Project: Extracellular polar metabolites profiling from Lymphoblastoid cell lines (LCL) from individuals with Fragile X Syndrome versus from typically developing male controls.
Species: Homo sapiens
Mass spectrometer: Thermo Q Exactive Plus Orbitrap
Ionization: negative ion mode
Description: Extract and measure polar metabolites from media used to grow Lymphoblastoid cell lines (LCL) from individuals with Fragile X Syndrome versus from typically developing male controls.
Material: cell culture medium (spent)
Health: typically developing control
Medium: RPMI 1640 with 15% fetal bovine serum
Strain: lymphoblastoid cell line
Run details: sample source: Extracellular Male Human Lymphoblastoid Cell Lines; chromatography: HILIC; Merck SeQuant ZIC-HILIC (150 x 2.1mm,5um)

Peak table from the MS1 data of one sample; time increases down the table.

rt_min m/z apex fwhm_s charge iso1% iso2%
2.73 151.070 6.2e4 13 - - -
2.73 160.070 6.1e4 19 - - -
2.73 219.088 6.1e4 25 - - -
2.73 197.057 5.8e4 16 - - -
2.73 149.071 5.5e4 9 - - -
2.73 215.104 5.3e4 12 - - -
2.73 258.100 5.3e4 10 - - -
2.73 164.057 5.2e4 6 - - -
2.73 208.062 5.1e4 25 - - -
2.73 119.048 5.1e4 9 - - -
2.73 168.040 5.1e4 23 - - -
2.73 192.077 5.0e4 6 - - -
2.73 206.068 4.9e4 6 - - -
2.73 116.070 4.8e4 35 - - -
2.73 73.016 4.8e4 15 - - -
2.73 215.057 4.8e4 6 - - -
2.76 371.059 2.0e5 14 1 21 4
2.76 131.070 8.2e4 35 - - -
2.76 131.043 8.1e4 36 - - -
2.76 115.002 7.4e4 116 - - -
2.76 165.978 5.2e4 9 - - -
2.76 74.989 4.7e4 23 - - -
2.78 136.014 8.2e4 125 - - -
2.78 122.966 6.8e4 34 - - -
2.78 219.175 4.9e4 29 - - -
2.81 146.024 5.0e4 12 - - -
2.85 103.998 5.3e4 7 - - -
2.88 109.028 5.3e4 7 - - -
2.90 121.003 6.6e4 10 - - -
2.90 107.060 4.8e4 6 - - -
2.90 93.027 4.6e4 9 - - -
2.90 73.016 4.6e4 13 - - -
2.95 115.039 2.3e5 31 - - -
2.95 84.027 9.5e4 54 - - -
2.95 100.003 8.5e4 116 - - -
2.95 100.998 6.1e4 10 - - -
2.95 139.061 5.9e4 9 - - -
2.95 137.054 5.6e4 41 - - -
2.95 152.082 5.6e4 15 - - -
2.95 131.060 5.2e4 6 - - -
2.95 192.088 4.8e4 9 - - -
3.00 263.029 6.3e4 20 - - -
3.05 180.015 5.2e4 16 - - -
3.07 136.998 7.5e4 19 - - -
3.07 135.044 4.6e4 6 - - -
3.12 132.048 7.7e4 20 - - -
3.12 189.089 7.3e4 29 - - -
3.12 144.044 7.0e4 10 - - -
3.12 219.175 6.0e4 87 - - -
3.12 215.057 5.9e4 20 - - -
3.12 215.068 5.2e4 29 - - -
3.12 72.992 5.2e4 12 - - -
3.12 76.987 4.7e4 12 - - -
3.15 134.060 2.9e5 25 - - -
3.15 117.020 2.3e5 29 - - -
3.15 143.035 1.4e5 31 - - -
3.15 188.034 1.3e5 23 - - -
3.15 197.082 1.2e5 16 - - -
3.15 172.070 1.2e5 32 - - -
3.15 187.073 1.1e5 29 - - -
3.15 240.089 1.0e5 8 - - -
3.15 241.119 1.0e5 42 1 28 -
3.15 115.029 9.9e4 31 - - -
3.15 218.104 9.3e4 57 - - -
3.15 144.019 9.3e4 35 - - -
3.15 215.093 9.2e4 14 - - -
3.15 277.976 9.0e4 24 - - -
3.15 146.046 8.6e4 28 - - -
3.15 160.070 7.8e4 23 - - -
3.15 123.066 7.2e4 35 - - -
3.15 170.071 7.1e4 28 - - -
3.15 154.061 7.0e4 54 - - -
3.15 240.100 6.7e4 9 - - -
3.15 195.067 6.6e4 28 - - -
3.15 176.065 6.3e4 28 - - -
3.15 186.066 6.2e4 10 - - -
3.15 197.057 6.1e4 14 - - -
3.15 176.093 5.8e4 6 - - -
3.15 122.024 5.7e4 42 - - -
3.15 136.998 5.6e4 7 - - -
3.15 199.098 5.5e4 13 - - -
3.15 96.976 5.4e4 22 - - -
3.15 181.051 5.3e4 17 - - -
3.15 281.115 5.3e4 4 - - -
3.15 164.065 5.3e4 20 - - -
3.15 192.088 5.3e4 6 - - -
3.15 190.081 5.1e4 6 - - -
3.15 206.068 5.0e4 20 - - -
3.15 239.068 4.8e4 13 - - -
3.15 153.066 4.6e4 38 - - -
3.15 119.048 4.6e4 9 - - -
3.15 305.127 4.6e4 7 - - -
3.17 178.072 7.2e4 26 - - -
3.17 174.041 5.7e4 26 - - -
3.17 102.055 5.1e4 16 - - -
3.17 164.115 4.6e4 12 - - -
3.19 135.066 1.6e5 13 - - -
3.19 106.036 9.5e4 23 - - -
3.19 97.003 9.4e4 31 - - -
3.19 164.057 5.8e4 10 - - -
